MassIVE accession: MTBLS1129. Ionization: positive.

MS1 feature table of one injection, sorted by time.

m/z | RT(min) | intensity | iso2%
255.065 | 0.37 | 6.7e3 | -
129.065 | 0.37 | 5.0e3 | -
80.972 | 0.37 | 4.0e3 | -
354.972 | 0.37 | 3.0e3 | -
465.051 | 0.38 | 1.4e4 | 17
264.118 | 0.38 | 1.2e4 | -
543.136 | 0.38 | 9.1e3 | -
279.092 | 0.38 | 8.4e3 | -
274.093 | 0.38 | 7.9e3 | -
233.024 | 0.38 | 4.5e3 | -
326.958 | 0.38 | 4.3e3 | -
171.148 | 0.38 | 3.5e3 | -
120.098 | 0.38 | 2.6e3 | -
177.006 | 0.38 | 9.8e3 | -
332.097 | 0.38 | 7.7e3 | -
244.078 | 0.38 | 6.2e3 | -
568.190 | 0.38 | 4.1e3 | -
369.251 | 0.38 | 3.4e3 | -
213.000 | 0.38 | 3.3e3 | -
138.053 | 0.38 | 3.3e3 | -
487.033 | 0.38 | 3.2e3 | -
247.202 | 0.39 | 9.4e3 | -
689.220 | 0.39 | 7.5e3 | -
324.055 | 0.39 | 5.2e3 | -
308.090 | 0.39 | 3.8e3 | -
314.086 | 0.39 | 2.9e3 | -
202.128 | 0.39 | 2.6e3 | -
705.190 | 0.39 | 2.5e3 | -
112.050 | 0.40 | 1.4e4 | -
188.127 | 0.40 | 1.1e4 | -
484.123 | 0.40 | 8.8e3 | -
348.070 | 0.40 | 7.6e3 | -
176.125 | 0.40 | 6.2e3 | -
360.225 | 0.40 | 5.3e3 | -
309.182 | 0.40 | 5.2e3 | -
461.276 | 0.40 | 4.3e3 | -
327.065 | 0.40 | 3.8e3 | -
346.043 | 0.40 | 3.7e3 | -
293.944 | 0.40 | 3.4e3 | -
430.236 | 0.40 | 3.2e3 | -
